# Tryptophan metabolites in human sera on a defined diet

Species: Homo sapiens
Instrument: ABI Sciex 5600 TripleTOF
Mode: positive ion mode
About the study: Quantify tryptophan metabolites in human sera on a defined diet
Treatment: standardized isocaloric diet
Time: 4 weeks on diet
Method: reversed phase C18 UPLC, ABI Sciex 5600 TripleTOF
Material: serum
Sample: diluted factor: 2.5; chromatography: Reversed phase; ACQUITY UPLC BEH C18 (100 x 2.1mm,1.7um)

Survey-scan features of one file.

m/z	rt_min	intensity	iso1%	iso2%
267.150	15.68	6.2e1	-	-
67.033	15.72	6.5e2	-	-
367.374	15.72	4.7e2	-	-
214.203	15.72	3.6e2	-	-
55.045	15.72	3.4e2	-	-
291.302	15.72	3.2e2	-	-
475.360	15.72	2.1e2	97	-
54.036	15.72	1.6e2	-	-
92.044	15.72	1.0e2	-	-
183.156	15.72	9.5e1	-	-
84.003	15.72	7.0e1	-	-
397.380	15.76	9.0e2	43	-
393.131	15.76	7.7e2	-	-
384.370	15.76	6.4e2	-	-
429.422	15.76	6.3e2	40	-
223.192	15.76	5.9e2	-	-
424.828	15.76	5.1e2	21	-
385.880	15.76	4.6e2	44	-
186.077	15.76	4.2e2	22	21
217.127	15.76	3.8e2	-	-
344.327	15.76	3.5e2	-	-
399.315	15.76	3.5e2	-	-
405.385	15.76	3.4e2	-	-
445.378	15.76	3.4e2	-	-
195.121	15.76	3.3e2	-	-
167.086	15.76	3.1e2	-	-
277.246	15.76	3.0e2	-	-
297.312	15.76	2.7e2	-	-
200.186	15.76	2.7e2	-	-
220.135	15.76	2.6e2	-	-
417.421	15.76	2.3e2	-	-
370.354	15.76	2.2e2	51	-
239.264	15.76	2.2e2	-	-
488.381	15.76	2.2e2	-	-
412.826	15.76	2.2e2	-	-
173.095	15.76	2.1e2	-	-
213.129	15.76	2.1e2	-	-
150.141	15.76	2.0e2	-	-
305.279	15.76	1.9e2	-	-
283.204	15.76	1.9e2	-	-
464.399	15.76	1.9e2	-	-
349.225	15.76	1.9e2	-	-
295.186	15.76	1.9e2	-	-
221.141	15.76	1.8e2	-	-
296.290	15.76	1.8e2	-	-
282.282	15.76	1.7e2	-	-
361.350	15.76	1.7e2	-	-
220.203	15.76	1.6e2	-	-
489.882	15.76	1.6e2	-	-
466.413	15.76	1.5e2	-	-
342.819	15.76	1.4e2	-	-
234.115	15.76	1.2e2	-	-
163.164	15.76	1.2e2	-	-
181.176	15.76	1.1e2	-	-
241.278	15.76	1.1e2	-	-
161.148	15.76	1.0e2	-	-
90.514	15.76	9.7e1	-	-
445.423	15.76	9.0e1	-	-
189.182	15.76	7.0e1	-	-
319.335	15.79	9.4e2	-	-
263.266	15.79	8.9e2	-	-
329.307	15.79	6.9e2	51	-
489.382	15.79	5.9e2	-	-
391.377	15.79	3.1e2	-	-
493.172	15.79	2.6e2	-	-
357.341	15.79	2.5e2	-	-
311.292	15.79	2.4e2	-	-
271.149	15.79	2.0e2	-	-
307.294	15.79	1.7e2	-	-
126.972	15.79	1.2e2	-	-
393.378	15.79	1.1e2	-	-
313.310	15.79	7.7e1	-	-
337.275	15.83	1.8e2	-	-
351.330	15.83	1.3e2	-	-
486.902	15.83	1.2e2	-	-
443.386	15.83	1.0e2	-	-
315.290	15.83	9.1e1	-	-
467.356	15.87	6.2e2	34	-
108.090	15.87	3.9e2	-	-
297.275	15.87	3.3e2	-	-
372.355	15.87	9.9e1	-	-
271.218	15.87	7.5e1	-	-
425.300	15.91	1.0e2	-	-
405.375	15.91	9.9e1	-	-
323.260	15.91	7.7e1	-	-
366.304	15.95	8.8e2	-	-
186.167	15.95	7.6e2	-	-
285.310	15.95	6.9e2	24	-
320.292	15.95	3.3e2	-	-
185.134	15.95	2.0e2	-	-
123.109	15.95	1.8e2	-	-
253.243	15.95	1.8e2	-	-
139.124	15.95	1.4e2	-	-
397.276	15.95	1.4e2	-	-
481.366	15.95	1.2e2	-	-
389.384	15.95	9.9e1	-	-
293.237	15.95	8.7e1	-	-
84.966	15.95	8.4e1	-	-
446.338	15.95	7.5e1	-	-
379.356	15.95	5.7e1	-	-
423.299	15.99	2.8e2	-	-
469.136	15.99	2.4e2	-	-
349.223	15.99	2.1e2	-	-
267.297	15.99	1.6e2	-	-
373.316	15.99	1.6e2	-	-
491.433	15.99	1.4e2	-	-
442.350	15.99	1.1e2	-	-
435.321	16.02	6.4e2	-	-
302.279	16.02	4.4e2	16	-
300.322	16.02	4.3e2	-	-
399.267	16.02	3.7e2	-	-
361.316	16.02	1.9e2	-	-
382.269	16.02	1.2e2	-	-
239.114	16.02	9.3e1	-	-
394.382	16.02	7.5e1	-	-
278.244	16.02	6.9e1	-	-
245.252	16.06	4.0e2	-	-
451.427	16.06	1.4e2	-	-
249.212	16.06	1.3e2	-	-
469.414	16.06	1.2e2	-	-
411.372	16.06	9.5e1	-	-
298.308	16.06	8.7e1	-	-
327.237	16.06	5.8e1	-	-
341.344	16.10	6.4e2	28	-
359.356	16.10	5.8e2	-	-
487.397	16.10	5.7e2	32	-
465.411	16.10	5.4e2	-	-
461.378	16.10	3.4e2	-	-
462.381	16.10	2.0e2	-	-
439.391	16.10	2.0e2	-	-
421.376	16.10	1.6e2	-	-
313.179	16.10	1.5e2	-	-
229.168	16.10	1.2e2	-	-
235.193	16.10	1.2e2	-	-
136.074	16.10	1.1e2	-	-
295.259	16.10	1.0e2	-	-
336.167	16.10	9.8e1	-	-
199.114	16.10	9.7e1	-	-
94.072	16.10	7.2e1	-	-
311.212	16.10	4.2e1	-	-
449.414	16.14	6.7e2	40	-
398.889	16.14	4.2e2	39	-
441.349	16.14	4.2e2	-	-
467.363	16.14	3.9e2	-	-
489.412	16.14	3.9e2	-	-
475.434	16.14	3.4e2	-	-
363.332	16.14	2.8e2	-	-
431.402	16.14	2.6e2	-	-
467.427	16.14	2.5e2	-	-
423.819	16.14	2.4e2	-	-
447.437	16.14	2.3e2	-	-
421.381	16.14	2.3e2	-	-
424.321	16.14	2.1e2	-	-
399.308	16.14	1.9e2	-	-
435.358	16.14	1.9e2	-	-
416.830	16.14	1.8e2	-	-
477.371	16.14	1.6e2	-	-
425.328	16.14	1.4e2	-	-
321.278	16.14	1.4e2	-	-
401.386	16.14	1.4e2	-	-
405.341	16.14	1.4e2	-	-
493.374	16.14	1.3e2	-	-
421.417	16.14	1.1e2	-	-
411.308	16.14	1.1e2	-	-
296.292	16.14	1.0e2	-	-
475.395	16.14	9.3e1	-	-
434.354	16.14	9.1e1	-	-
351.286	16.14	8.2e1	-	-
427.293	16.14	6.7e1	-	-
242.237	16.18	5.6e2	-	-
240.222	16.18	5.5e2	-	-
400.318	16.18	2.4e2	-	-
429.310	16.18	1.9e2	-	-
398.303	16.18	1.7e2	-	-
125.104	16.18	1.4e2	-	-
61.044	16.18	1.3e2	-	-
404.832	16.18	1.0e2	-	-
361.210	16.18	1.0e2	-	-
181.102	16.18	7.7e1	-	-
103.964	16.18	7.4e1	-	-
255.224	16.22	8.3e2	38	-
379.325	16.22	4.9e2	-	-
354.294	16.22	4.1e2	-	-
459.359	16.22	2.6e2	-	-
401.311	16.22	2.4e2	-	-
430.429	16.22	2.1e2	-	-
394.345	16.22	1.5e2	-	-
477.450	16.22	1.4e2	-	-
443.379	16.22	1.4e2	-	-
283.202	16.22	9.7e1	-	-
275.195	16.22	9.0e1	-	-
208.191	16.25	1.0e3	-	-
211.191	16.25	9.7e2	-	-
266.202	16.25	9.7e2	-	-
193.178	16.25	7.6e2	-	-
334.309	16.25	7.4e2	-	-
198.205	16.25	6.0e2	-	-
403.400	16.25	5.0e2	-	-
175.165	16.25	4.1e2	-	-
340.323	16.25	3.6e2	-	-
